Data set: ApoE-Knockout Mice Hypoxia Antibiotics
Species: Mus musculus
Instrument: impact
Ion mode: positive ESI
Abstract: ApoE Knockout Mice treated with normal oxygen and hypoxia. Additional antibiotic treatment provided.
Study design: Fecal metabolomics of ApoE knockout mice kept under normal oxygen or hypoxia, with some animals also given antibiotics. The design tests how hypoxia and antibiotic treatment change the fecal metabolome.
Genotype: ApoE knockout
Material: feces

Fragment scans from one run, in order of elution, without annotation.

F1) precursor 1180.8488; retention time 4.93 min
184.073; 100
185.077; 8
758.572; 6
760.583; 27
761.585; 12
782.566; 5

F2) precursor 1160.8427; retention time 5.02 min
146.982; 22
164.992; 6
184.074; 15
577.517; 7
597.477; 5
598.486; 5
599.499; 17
600.502; 7
721.480; 6
723.488; 26
724.495; 11
725.486; 9
780.546; 7
781.552; 6
782.565; 100
783.570; 41
784.573; 7

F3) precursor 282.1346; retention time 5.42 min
130.066; 13
142.021; 12
173.074; 13
180.084; 9
182.085; 13
201.086; 11
205.090; 11
207.092; 50
208.097; 31
209.104; 13
214.074; 11
214.101; 24
215.108; 21
216.113; 24
218.079; 9
221.107; 12
222.115; 100
223.118; 19
225.092; 9
228.109; 16
231.120; 48
238.122; 10
241.128; 23
243.121; 18
246.109; 16
252.124; 46
260.123; 10
274.122; 9

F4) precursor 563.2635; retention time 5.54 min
86.072; 3
97.099; 3
104.108; 17
105.064; 3
106.064; 3
121.097; 3
127.090; 3
141.083; 3
174.058; 11
175.081; 4
182.035; 3
183.912; 3
184.074; 37
189.071; 3
191.082; 4
227.119; 3
264.272; 5
324.128; 3
403.205; 3
490.234; 3
502.330; 4
503.248; 4
504.179; 3
504.251; 13
505.259; 4
506.302; 3
548.235; 3
563.263; 100

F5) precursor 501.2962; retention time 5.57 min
97.101; 5
106.067; 6
144.079; 6
145.096; 5
186.080; 5
187.053; 5
187.129; 5
189.164; 5
200.975; 5
214.057; 5
264.269; 5
265.111; 5
300.291; 6
434.399; 6
459.232; 5
483.160; 5
501.295; 100

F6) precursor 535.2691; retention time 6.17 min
106.075; 3
110.112; 5
135.118; 4
167.058; 5
184.073; 4
282.273; 3
299.070; 4
299.306; 3
303.027; 3
402.378; 3
433.250; 5
435.249; 3
447.250; 4
449.232; 3
461.224; 3
463.235; 3
463.278; 5
464.242; 3
464.297; 3
466.305; 3
476.263; 5
477.261; 8
490.233; 4
506.211; 2
507.278; 6
509.173; 3
520.253; 3
535.267; 100

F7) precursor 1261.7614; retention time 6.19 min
126.054; 4
144.064; 6
168.064; 5
186.076; 38
204.087; 73
205.089; 7
366.139; 100
367.143; 16
572.524; 6

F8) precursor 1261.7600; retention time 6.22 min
138.056; 5
144.066; 6
168.065; 4
186.076; 36
204.086; 61
205.090; 8
366.139; 100
367.142; 16
368.142; 4
572.522; 7

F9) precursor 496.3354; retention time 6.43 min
86.093; 7
95.081; 8
104.104; 10
121.064; 8
125.001; 11
159.094; 8
163.015; 7
165.095; 9
184.073; 100
185.077; 12
205.983; 7
218.156; 9
267.226; 7
270.282; 7
282.272; 7
300.299; 5
478.316; 8
494.572; 14
496.339; 14

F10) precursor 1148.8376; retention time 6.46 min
146.982; 21
164.988; 5
184.074; 100
185.077; 16
186.074; 4
198.089; 5
571.466; 6
578.511; 4
599.509; 5
600.516; 6
695.468; 6
723.499; 8
724.498; 5
728.517; 5
747.497; 5
754.314; 6
754.538; 21
755.539; 13
760.579; 9
761.585; 9
780.553; 6
782.567; 33
783.574; 18
784.575; 8
787.597; 5
804.551; 9
808.579; 6

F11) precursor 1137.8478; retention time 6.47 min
146.983; 13
184.074; 100
185.076; 9
545.458; 4
571.462; 7
571.469; 4
572.477; 4
695.459; 7
723.490; 8
724.496; 10
728.502; 7
729.547; 5
732.558; 8
754.457; 4
754.531; 15
755.535; 11
756.542; 5
758.575; 5
760.588; 14
761.582; 6
782.562; 12
783.568; 9
784.580; 4
804.540; 6

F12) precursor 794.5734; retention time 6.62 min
146.981; 27
184.074; 100
185.078; 6
198.091; 5
589.515; 5
611.504; 10
613.516; 10
623.505; 4
735.494; 5
737.512; 7
